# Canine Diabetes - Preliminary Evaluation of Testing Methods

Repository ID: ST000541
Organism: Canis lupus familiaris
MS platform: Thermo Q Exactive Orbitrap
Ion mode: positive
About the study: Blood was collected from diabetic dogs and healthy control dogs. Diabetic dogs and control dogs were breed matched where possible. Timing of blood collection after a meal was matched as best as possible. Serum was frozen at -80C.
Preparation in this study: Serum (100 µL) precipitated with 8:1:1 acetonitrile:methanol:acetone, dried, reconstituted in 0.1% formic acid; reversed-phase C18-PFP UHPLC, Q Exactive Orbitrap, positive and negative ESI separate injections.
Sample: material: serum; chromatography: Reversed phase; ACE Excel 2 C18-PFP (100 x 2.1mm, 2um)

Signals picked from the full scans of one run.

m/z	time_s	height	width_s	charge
119.534	138	2.8e5	5	-
167.046	138	1.9e5	3	-
113.533	138	1.8e5	7	-
124.028	138	1.2e6	3	-
101.523	138	1.1e6	6	-
153.546	138	6.9e5	3	-
233.059	138	6.8e5	3	-
262.013	138	3.1e5	3	-
99.020	138	2.9e5	4	-
191.040	138	2.8e5	5	1
190.010	138	2.7e5	4	1
179.022	138	2.6e5	4	-
143.001	138	2.6e5	4	-
142.540	138	2.5e5	3	-
357.065	138	1.8e5	3	1
149.018	138	1.3e6	4	1
133.535	138	9.6e5	4	-
253.066	138	3.9e5	3	1
184.028	138	3.6e5	5	-
111.030	138	2.5e5	5	-
271.029	138	2.4e5	4	-
173.029	138	2.3e5	5	-
265.059	138	4.3e5	3	-
263.021	138	2.5e5	3	-
195.024	138	1.9e5	5	-
293.054	139	9.2e5	4	1
122.538	139	5.0e5	6	-
167.029	139	4.1e5	5	-
190.045	139	2.7e5	5	-
184.992	139	2.2e5	6	-
230.033	139	4.1e5	5	-
202.038	139	2.9e5	5	-
166.017	139	2.1e5	6	-
131.041	139	1.8e5	5	-
203.003	139	1.8e5	6	-
169.058	140	5.8e5	3	1
129.066	141	8.8e5	4	1
233.113	142	3.4e5	3	1
186.980	143	2.2e5	17	-
166.986	143	1.8e5	7	-
152.997	143	1.8e5	7	-
91.027	144	4.7e5	9	-
157.973	144	2.1e5	20	-
125.002	144	2.0e5	8	-
161.969	144	1.8e5	20	-
83.022	144	2.4e5	13	-
100.033	145	2.6e5	8	-
162.007	145	2.5e5	17	-
212.102	145	1.7e5	2	-
203.138	146	1.3e6	2	1
134.986	146	2.2e5	8	-
155.081	146	1.9e5	2	-
92.522	146	2.0e5	8	-
96.159	147	6.7e5	2	-
114.066	147	2.3e5	24	-
140.151	147	1.8e5	2	-
164.147	147	1.7e5	1	-
70.013	147	1.1e6	2	-
73.028	147	2.9e5	5	-
213.036	147	1.9e5	3	-
79.520	147	1.8e5	11	-
301.142	147	1.9e5	3	-
137.118	148	5.7e5	4	-
432.238	148	4.2e5	2	-
91.113	148	1.2e6	5	-
263.196	148	7.5e5	3	1
234.064	148	3.2e5	2	-
125.060	148	2.6e5	169	-
160.103	148	2.6e5	4	-
191.055	148	1.8e5	3	-
75.031	148	4.9e5	4	-
347.148	148	3.7e5	4	-
176.091	148	2.1e5	3	-
363.120	148	1.7e5	2	-
273.093	148	2.3e5	2	-
83.060	148	1.0e6	10	-
232.026	148	3.6e5	5	-
110.009	148	2.1e5	1	-
176.066	149	4.6e5	6	-
135.109	149	2.5e5	2	-
87.093	149	2.1e5	3	-
216.054	149	8.7e5	5	-
124.039	149	1.9e5	1	-
143.959	150	1.7e5	198	-
188.054	150	1.3e6	4	-
81.521	151	9.1e5	58	-
87.044	151	7.0e5	86	-
111.044	152	2.1e5	206	-
132.061	152	1.3e6	3	1
169.097	153	1.8e5	3	-
184.107	153	5.2e5	7	-
118.942	154	1.2e6	214	-
129.055	154	2.7e5	82	-
157.097	156	1.2e6	4	1
130.086	156	8.9e5	5	1
111.092	156	2.1e5	4	-
294.154	158	4.6e5	5	1
144.102	160	1.8e5	11	-
226.083	161	4.1e5	4	1
203.007	161	4.2e5	4	-
181.026	161	1.6e5	4	-
128.107	162	4.8e5	7	-
113.034	166	2.3e5	5	-
128.019	169	4.9e5	213	-
280.090	169	2.9e5	4	-
169.060	169	2.1e5	5	-
121.040	170	6.7e5	4	1
164.054	171	1.8e5	4	-
202.107	171	2.6e5	5	-
251.074	172	4.8e5	4	1
229.093	172	2.8e5	4	-
294.154	176	6.7e5	5	-
116.107	177	6.4e5	6	1
130.526	177	1.8e5	4	-
127.039	177	4.4e5	197	-
129.066	178	2.9e5	5	-
130.086	181	3.6e5	7	1
151.039	181	6.1e5	4	1
105.003	188	2.5e5	73	-
113.060	189	7.7e5	105	-
153.052	189	5.6e5	7	-
131.070	190	2.9e5	61	1
189.104	200	2.4e5	4	-
82.026	200	1.7e5	178	-
171.075	201	5.7e5	4	-
266.033	201	3.8e5	4	-
142.095	201	3.2e5	4	-
147.044	201	2.8e5	4	1
210.083	201	1.9e5	3	-
107.049	201	1.8e5	5	-
123.044	202	8.7e5	5	-
119.049	202	2.8e5	4	-
100.039	202	2.4e5	193	-
146.081	204	2.1e5	9	-
156.042	209	1.7e5	120	-
148.097	211	3.5e5	6	-
181.053	212	2.4e5	8	-
186.112	214	2.1e5	6	-
282.119	216	4.6e5	5	-
144.992	219	1.8e5	213	-
144.102	220	2.2e5	5	-
164.074	222	9.8e5	5	1
105.003	222	2.4e5	1	-
157.974	223	2.3e5	201	-
192.159	224	2.0e5	8	-
221.092	227	2.7e5	5	1
129.054	233	1.9e5	10	-
204.134	236	4.7e5	6	1
176.074	239	1.6e5	6	-
148.097	241	5.6e5	6	1
141.052	242	6.1e5	5	1
129.054	243	1.7e5	22	-
98.984	244	3.5e5	309	-
126.066	246	2.8e5	6	-
242.113	246	1.6e5	5	-
151.096	253	4.3e5	6	1
168.123	253	1.6e5	6	-
173.078	254	1.2e6	6	-
203.139	263	2.3e5	6	-
129.054	263	1.6e5	6	-
152.997	264	2.3e5	187	-
129.054	267	1.7e5	3	-
161.969	273	2.0e5	195	-
97.008	273	1.6e5	185	-
116.966	277	6.9e5	199	-
184.985	277	5.6e5	240	-
139.982	277	9.2e5	250	-
83.060	277	6.6e5	14	-
226.104	278	6.2e5	8	1
206.127	278	5.7e5	8	1
134.987	278	2.6e5	190	-
129.055	278	2.1e5	22	-
135.945	278	2.8e5	203	-
162.007	278	2.7e5	191	-
106.992	279	2.1e5	189	-
151.061	280	3.3e5	7	1
166.986	281	3.2e5	180	-
186.981	281	2.3e5	215	-
173.043	281	1.9e5	9	-
144.961	286	1.9e5	190	-
153.066	292	3.6e5	8	1
125.002	294	2.6e5	190	-
100.076	297	3.1e5	20	-
126.998	301	4.5e5	191	-
225.073	301	2.0e5	6	-
136.953	303	1.0e6	212	-
164.074	305	3.8e5	7	1
147.047	305	1.8e5	6	-
129.054	305	1.6e5	3	-
99.003	309	3.4e5	190	-
105.003	314	2.8e5	116	-
130.965	317	9.4e5	197	-
164.948	317	2.3e5	189	-
83.022	323	4.3e5	60	-
258.108	324	2.1e5	7	-
112.050	325	1.8e5	7	-
129.054	330	1.6e5	3	-
222.079	336	2.6e5	7	1
129.054	336	1.8e5	12	-
152.070	337	4.1e5	7	1
290.085	337	9.0e5	6	1
136.061	338	9.2e5	6	-
140.068	339	1.2e6	65	1
129.044	344	4.3e5	5	-
117.536	344	3.3e5	5	-
108.531	344	1.6e5	6	-
120.039	345	3.8e5	5	-
129.053	346	1.6e5	7	-
167.977	346	1.6e5	224	-
122.019	349	5.2e5	230	-
166.097	349	3.1e5	13	-
148.018	349	1.8e5	252	-
222.079	350	4.2e5	5	-
120.024	350	3.5e5	243	-
248.149	350	2.0e5	3	1
150.014	351	6.1e5	83	-
183.988	351	1.8e5	40	-
90.055	351	3.7e5	14	-
247.128	351	6.5e5	5	-
122.547	352	2.6e5	1	-
140.143	353	3.0e5	4	1
157.170	353	7.2e5	4	1
130.008	353	2.9e5	86	-
431.387	354	1.0e6	6	1
128.641	354	2.0e5	3	-
256.274	354	1.6e5	4	1
90.055	355	4.9e5	37	-
180.989	355	2.0e5	62	-
200.128	355	2.5e5	3	1
129.546	356	2.1e5	5	-
120.039	357	6.1e5	5	-
203.022	357	4.4e5	5	-
221.033	357	2.4e5	5	-
244.049	357	2.4e5	5	1
117.536	357	3.2e5	5	-
140.552	357	2.9e5	5	-
158.557	357	2.4e5	4	2
204.061	357	2.1e5	5	1
163.034	357	1.8e5	5	-
257.112	358	2.0e5	3	1
149.071	359	2.1e5	3	-
188.128	361	2.5e5	2	1
146.150	361	4.2e5	1	3
89.507	364	2.5e5	10	-
100.033	365	5.1e5	99	-
332.248	365	3.0e5	3	2
408.148	365	2.3e5	3	1
559.150	365	6.9e5	2	1
163.026	365	3.8e5	2	2
314.145	365	2.3e5	3	1
353.039	365	2.1e5	3	1
174.534	365	6.2e5	2	2
138.043	365	4.6e5	2	-
537.168	365	3.6e5	2	1
133.049	365	2.1e5	3	-
101.528	365	2.0e5	90	-
328.124	366	3.7e5	2	1
248.149	366	1.2e6	2	1
157.083	366	5.0e5	4	1
234.115	367	1.1e6	3	1
130.050	368	4.9e5	3	1
262.128	368	2.7e5	2	1
153.066	369	3.1e5	4	1
230.138	370	3.4e5	3	1
171.112	370	9.7e5	4	1
125.107	370	1.6e5	4	-
144.102	371	3.7e5	4	1
125.060	371	2.4e5	4	-
99.014	371	2.0e5	10	-
89.507	372	3.6e5	7	-
156.138	372	3.7e5	3	-
241.154	372	1.3e6	5	1
140.068	372	1.3e6	8	1
89.507	372	3.9e5	1	-
172.956	373	2.1e5	117	-
158.003	373	5.8e5	92	-
113.964	373	6.0e5	296	-
131.081	373	2.7e5	31	-
322.054	374	2.8e5	2	-
99.014	374	2.4e5	4	-
70.012	374	1.1e6	55	-
77.038	374	4.8e5	3	-
210.050	374	2.3e5	3	-
103.054	374	1.2e6	3	1
84.064	374	4.0e5	5	-
91.053	374	4.0e5	3	-
155.080	374	1.8e5	3	-
121.077	374	1.7e5	3	-
171.102	374	1.2e6	3	-
107.049	374	6.0e5	3	1
79.054	374	2.3e5	3	-
190.085	374	1.7e5	3	-
167.034	374	1.6e5	2	-
109.074	374	1.6e5	2	-
118.123	375	4.9e5	5	-
194.088	375	1.8e5	2	-
250.038	375	7.1e5	4	1
132.003	375	3.4e5	110	-
104.062	375	2.2e5	3	-
102.128	375	5.7e5	14	1
89.507	375	5.1e5	3	-
169.094	375	1.7e5	3	-
166.309	375	1.9e5	1	-
186.956	376	3.2e5	118	-
158.117	378	1.6e5	3	-
271.092	378	3.4e5	2	1
293.074	378	1.7e5	2	-
208.100	379	1.0e6	2	1
257.099	381	2.3e5	2	-
141.053	381	2.2e5	2	-
278.074	381	1.1e6	2	1
533.159	381	2.9e5	2	1
395.153	381	2.1e5	2	1
302.097	381	1.8e5	2	-
341.010	381	2.0e5	6	1
176.971	381	2.1e5	334	-
82.537	382	6.0e5	166	-
161.092	382	1.9e5	3	-
99.014	384	2.5e5	10	-
216.122	385	2.6e5	2	1
113.035	386	1.6e5	3	-
146.117	387	3.7e5	3	1
123.080	387	3.6e5	10	-
99.014	387	2.6e5	4	-
185.626	387	2.2e5	5	-
115.039	388	1.8e5	6	-
192.065	389	4.8e5	3	1
180.101	389	2.1e5	3	-
136.076	389	1.7e5	3	-
144.102	390	3.3e5	2	-
241.092	391	2.8e5	2	1
140.107	391	1.9e5	9	-
206.138	392	1.7e5	2	-
252.122	394	2.5e5	2	1
162.998	394	5.8e5	112	-
282.118	396	1.9e5	2	-
287.073	397	3.9e5	2	1
125.107	397	2.6e5	3	1
144.102	397	8.3e5	4	1
119.049	397	3.5e5	2	-
128.054	397	2.1e5	3	-
220.117	397	1.0e6	2	1
150.049	397	1.6e5	2	-
99.080	398	2.6e5	3	1
158.081	398	6.9e5	8	1
276.144	398	2.1e5	2	-
219.711	398	1.2e6	7	-
134.045	398	2.4e5	2	-
212.149	399	7.7e5	2	1
220.213	399	3.6e5	7	2
212.073	399	2.8e5	2	1
221.091	399	2.4e5	2	1
262.164	400	1.9e5	2	-
137.046	401	3.1e5	2	-
89.507	402	6.8e5	26	-
190.143	402	2.7e5	2	1
100.112	403	1.6e5	3	-
298.114	403	2.9e5	2	1
144.102	403	5.3e5	2	1
208.163	403	2.7e5	2	-
88.039	403	1.8e5	3	-
224.125	403	1.8e5	2	-
151.061	404	5.9e5	2	1
283.103	404	5.8e5	2	1
216.122	404	3.8e5	2	1
305.085	404	8.3e5	2	1
367.149	404	2.0e5	2	1
227.102	404	2.2e5	3	1
146.081	405	5.3e5	3	1
240.101	405	1.7e5	2	1
100.076	405	2.8e5	5	-
133.544	405	2.8e5	3	-
233.091	405	2.0e5	2	1
206.206	405	1.7e5	11	2
247.166	406	1.6e5	10	1
77.999	407	1.6e5	43	-
189.123	408	1.9e5	2	-
237.086	408	7.4e5	2	1
286.103	409	4.8e5	2	1
154.061	409	3.7e5	2	-
138.091	409	8.7e5	2	1
157.083	409	1.3e6	2	1
180.159	409	1.9e5	2	-
165.112	410	2.9e5	2	-
187.094	411	2.0e5	2	-
326.145	411	1.9e5	2	-
158.961	411	1.2e6	204	-
221.091	411	8.0e5	2	1
143.039	411	4.5e5	121	1
353.196	411	4.3e5	2	1
193.097	411	2.7e5	2	1
415.118	411	1.7e5	3	1
191.081	411	3.0e5	2	-
243.073	411	1.9e5	2	-
174.112	411	3.6e5	2	-
122.096	412	3.3e5	6	-
382.170	413	8.7e5	2	1
210.562	413	7.2e5	2	2
220.117	413	6.2e5	2	1
214.143	413	2.5e5	2	1
